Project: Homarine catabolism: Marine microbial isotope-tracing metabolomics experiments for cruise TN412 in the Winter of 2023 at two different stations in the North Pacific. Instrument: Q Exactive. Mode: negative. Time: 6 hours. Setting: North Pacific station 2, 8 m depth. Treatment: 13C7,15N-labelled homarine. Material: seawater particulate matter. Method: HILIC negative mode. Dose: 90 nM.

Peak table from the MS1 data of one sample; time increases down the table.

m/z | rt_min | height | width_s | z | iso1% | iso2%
187.062 | 15.31 | 2.2e5 | 13 | - | - | -
173.083 | 15.31 | 2.1e5 | 17 | - | - | -
202.073 | 15.31 | 1.9e5 | 8 | - | - | -
76.003 | 15.31 | 1.8e5 | 9 | - | - | -
190.073 | 15.31 | 1.8e5 | 7 | - | - | -
119.060 | 15.31 | 1.4e5 | 9 | - | - | -
87.008 | 15.31 | 1.4e5 | 11 | - | - | -
200.094 | 15.31 | 1.2e5 | 8 | - | - | -
127.050 | 15.31 | 1.1e5 | 9 | - | - | -
215.074 | 15.33 | 2.0e5 | 21 | - | - | -
117.020 | 15.33 | 1.7e5 | 12 | - | - | -
94.003 | 15.34 | 1.4e5 | 8 | - | - | -
178.062 | 15.34 | 1.4e5 | 6 | - | - | -
141.001 | 15.34 | 1.2e5 | 21 | - | - | -
191.057 | 15.34 | 1.0e5 | 9 | - | - | -
117.045 | 15.34 | 9.7e4 | 7 | - | - | -
121.028 | 15.38 | 1.3e5 | 34 | - | - | -
100.984 | 15.38 | 1.3e5 | 271 | - | - | -
434.800 | 15.38 | 1.1e5 | 5 | - | - | -
147.067 | 15.39 | 4.2e5 | 26 | - | - | -
152.046 | 15.39 | 2.3e5 | 9 | - | - | -
94.029 | 15.39 | 2.1e5 | 9 | - | - | -
158.046 | 15.39 | 1.6e5 | 13 | - | - | -
158.071 | 15.39 | 1.1e5 | 7 | - | - | -
159.030 | 15.39 | 9.6e4 | 4 | - | - | -
336.834 | 15.39 | 8.9e4 | 6 | - | - | -
137.054 | 15.39 | 8.7e4 | 9 | - | - | -
135.019 | 15.39 | 8.5e4 | 7 | - | - | -
119.035 | 15.39 | 7.6e4 | 7 | - | - | -
61.001 | 15.41 | 3.6e5 | 7 | - | - | -
154.965 | 15.41 | 8.5e4 | 8 | - | - | -
138.019 | 15.42 | 7.4e4 | 8 | - | - | -
238.879 | 15.44 | 7.9e4 | 16 | - | - | -
272.855 | 15.45 | 5.8e4 | 10 | - | - | -
128.967 | 15.52 | 1.4e5 | 15 | - | - | -
76.987 | 15.59 | 2.3e5 | 18 | - | - | -
296.870 | 15.59 | 4.9e4 | 10 | - | - | -
148.062 | 15.59 | 4.6e4 | 28 | - | - | -
176.932 | 15.61 | 1.3e5 | 29 | - | - | -
85.040 | 15.61 | 5.7e4 | 33 | - | - | -
196.928 | 15.61 | 5.1e4 | 21 | - | - | -
237.124 | 15.61 | 4.6e4 | 9 | - | - | -
255.100 | 15.61 | 4.6e4 | 13 | - | - | -
336.834 | 15.61 | 4.2e4 | 6 | - | - | -
61.001 | 15.64 | 1.3e5 | 7 | - | - | -
117.091 | 15.64 | 8.8e4 | 72 | - | - | -
96.019 | 15.64 | 4.7e4 | 19 | - | - | -
177.041 | 15.64 | 4.6e4 | 23 | - | - | -
232.084 | 15.64 | 4.4e4 | 12 | - | - | -
188.094 | 15.64 | 4.4e4 | 27 | - | - | -
93.045 | 15.66 | 6.5e4 | 27 | - | - | -
143.035 | 15.66 | 6.2e4 | 15 | - | - | -
203.057 | 15.66 | 6.0e4 | 10 | - | - | -
242.105 | 15.66 | 4.7e4 | 27 | - | - | -
149.035 | 15.66 | 4.6e4 | 22 | - | - | -
126.030 | 15.66 | 4.5e4 | 9 | - | - | -
100.003 | 15.67 | 5.3e4 | 36 | - | - | -
180.077 | 15.67 | 4.4e4 | 21 | - | - | -
132.983 | 15.69 | 3.3e5 | 19 | - | - | -
252.921 | 15.71 | 6.4e4 | 29 | - | - | -
243.100 | 15.71 | 5.5e4 | 26 | - | - | -
123.030 | 15.71 | 5.0e4 | 19 | - | - | -
83.032 | 15.71 | 4.1e4 | 12 | - | - | -
119.043 | 15.71 | 4.1e4 | 19 | - | - | -
230.105 | 15.72 | 4.4e4 | 29 | - | - | -
162.030 | 15.74 | 5.0e4 | 10 | - | - | -
230.068 | 15.74 | 4.1e4 | 11 | - | - | -
61.017 | 15.75 | 3.2e5 | 14 | - | - | -
118.004 | 15.77 | 4.1e4 | 10 | - | - | -
137.071 | 15.79 | 4.5e4 | 15 | - | - | -
165.041 | 15.79 | 4.2e4 | 29 | - | - | -
93.028 | 15.82 | 4.8e4 | 31 | - | - | -
137.054 | 15.82 | 4.7e4 | 30 | - | - | -
153.030 | 15.82 | 4.3e4 | 13 | - | - | -
72.992 | 15.88 | 4.8e4 | 27 | - | - | -
80.011 | 15.88 | 4.4e4 | 29 | - | - | -
268.899 | 15.88 | 4.2e4 | 14 | - | - | -
194.930 | 15.90 | 1.4e5 | 42 | - | - | -
61.027 | 15.91 | 7.7e4 | 28 | - | - | -
175.024 | 15.93 | 1.5e5 | 10 | - | - | -
71.013 | 15.97 | 4.5e4 | 42 | - | - | -
180.077 | 16.00 | 5.1e4 | 6 | - | - | -
164.065 | 16.00 | 4.1e4 | 8 | - | - | -
211.912 | 16.05 | 6.4e4 | 5 | - | - | -
61.017 | 16.07 | 3.5e5 | 9 | - | - | -
166.054 | 16.10 | 1.7e5 | 157 | - | - | -
91.021 | 16.12 | 2.0e5 | 161 | - | - | -
238.949 | 16.12 | 5.2e4 | 37 | - | - | -
237.124 | 16.12 | 4.2e4 | 20 | - | - | -
135.982 | 16.15 | 4.4e4 | 8 | - | - | -
76.990 | 16.16 | 4.0e5 | 75 | - | - | -
76.969 | 16.16 | 1.6e5 | 142 | - | - | -
171.138 | 16.16 | 4.4e4 | 15 | - | - | -
214.933 | 16.16 | 4.1e4 | 22 | - | - | -
89.023 | 16.18 | 5.6e4 | 17 | - | - | -
112.998 | 16.19 | 5.2e4 | 53 | - | - | -
102.055 | 16.19 | 4.3e4 | 9 | - | - | -
229.084 | 16.19 | 4.3e4 | 16 | - | - | -
119.043 | 16.19 | 4.2e4 | 10 | - | - | -
207.088 | 16.19 | 4.1e4 | 21 | - | - | -
